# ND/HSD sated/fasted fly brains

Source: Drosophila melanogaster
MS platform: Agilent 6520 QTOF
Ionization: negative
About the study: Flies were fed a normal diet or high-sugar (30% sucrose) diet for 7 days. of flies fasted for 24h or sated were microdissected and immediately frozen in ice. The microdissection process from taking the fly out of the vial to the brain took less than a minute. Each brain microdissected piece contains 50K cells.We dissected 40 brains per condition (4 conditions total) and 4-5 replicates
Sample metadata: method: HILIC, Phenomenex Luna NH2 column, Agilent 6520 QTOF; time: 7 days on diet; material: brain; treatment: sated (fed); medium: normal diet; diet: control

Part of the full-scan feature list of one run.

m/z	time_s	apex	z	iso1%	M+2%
283.265	211	2.3e3	1	26	-
151.061	212	7.1e3	-	-	-
478.293	213	1.0e5	1	26	-
281.250	213	3.8e3	1	25	-
500.274	213	3.3e3	1	33	-
804.399	213	2.6e3	1	58	25
279.233	216	3.8e3	-	-	-
476.278	217	9.3e4	1	25	-
452.277	218	2.8e4	1	28	5
498.259	219	2.8e3	1	32	-
474.262	221	2.2e4	1	25	-
450.262	222	6.3e4	1	25	-
253.218	222	2.7e3	1	26	-
253.216	223	3.2e3	-	-	-
472.243	224	2.7e3	-	-	-
704.557	224	2.4e3	1	43	-
335.225	225	2.4e3	1	25	-
653.301	226	4.4e3	1	39	-
466.318	226	3.3e3	-	-	-
421.226	229	2.9e4	1	22	9
465.303	229	6.7e3	-	-	-
351.221	229	2.6e3	1	19	-
424.244	229	2.3e3	-	-	-
321.210	230	1.5e4	1	19	-
485.283	233	3.2e5	1	30	6
659.247	233	2.7e3	1	52	-
425.257	234	6.0e3	1	22	8
381.232	235	9.1e3	1	25	-
307.195	235	4.6e3	-	-	-
469.283	235	3.0e3	1	31	-
337.205	236	1.2e4	-	-	-
773.532	238	1.2e4	1	40	16
771.517	239	2.8e4	1	48	-
423.420	239	3.8e3	-	-	-
769.503	240	1.7e4	1	46	-
744.514	240	4.1e3	-	-	-
745.504	241	2.4e4	1	46	-
747.516	241	1.0e4	1	39	14
250.144	241	9.6e3	1	16	-
293.179	242	8.3e4	1	17	7
767.487	242	4.4e3	1	44	-
367.217	242	3.8e3	1	24	-
467.143	242	2.3e3	1	38	27
323.191	243	4.2e3	-	-	-
720.490	243	2.4e3	1	64	-
353.201	244	1.6e4	1	22	8
743.501	244	9.4e3	1	49	-
397.226	245	9.5e3	1	23	10
441.252	245	4.6e3	1	27	12
309.174	246	2.1e4	1	18	-
395.389	246	8.7e3	1	29	-
719.487	246	5.7e3	-	-	-
411.241	246	2.5e3	-	-	-
741.515	247	3.2e3	-	-	-
339.200	250	1.2e4	1	22	8
381.373	250	2.9e3	1	32	-
279.163	252	6.5e3	-	-	-
265.148	255	1.8e5	1	14	6
393.373	255	7.8e3	1	33	-
439.112	256	7.0e3	-	-	-
741.526	256	2.6e3	-	-	-
743.536	257	3.8e3	-	-	-
367.358	258	4.9e4	1	27	4
1040.040	258	2.0e4	1	24	-
325.184	261	6.2e4	1	21	7
499.149	262	4.2e3	1	38	21
353.342	262	3.3e3	1	28	-
303.199	264	5.2e3	1	20	10
183.011	265	2.5e3	-	-	-
311.168	268	6.3e4	1	20	7
339.326	269	4.6e4	1	23	4
485.133	269	5.2e3	-	-	-
217.030	273	2.7e3	-	-	-
215.032	274	7.6e3	-	-	-
299.153	275	2.4e3	-	-	-
297.152	277	2.7e4	-	-	-
275.168	278	1.2e4	1	20	10
298.155	280	5.3e3	-	-	-
449.133	281	2.6e3	1	28	17
471.118	281	2.4e3	1	33	31
311.295	282	1.1e4	-	-	-
312.298	285	2.5e3	-	-	-
130.087	289	6.7e3	-	-	-
208.934	289	2.4e3	-	-	-
297.277	291	2.8e3	1	24	-
309.279	294	2.6e3	-	-	-
379.251	299	1.1e4	1	24	-
209.083	300	3.0e3	-	-	-
283.264	301	3.9e5	1	19	3
321.212	309	3.7e3	1	23	-
281.248	310	2.3e5	1	19	-
377.235	310	5.2e3	1	26	-
269.248	314	1.6e4	1	19	-
863.558	316	1.1e4	1	37	-
375.220	316	2.9e3	-	-	-
267.232	317	3.5e3	-	-	-
279.233	319	1.6e5	1	20	-
859.534	320	1.7e5	1	46	-
881.514	321	3.0e3	-	-	-
255.233	322	3.3e5	1	17	2
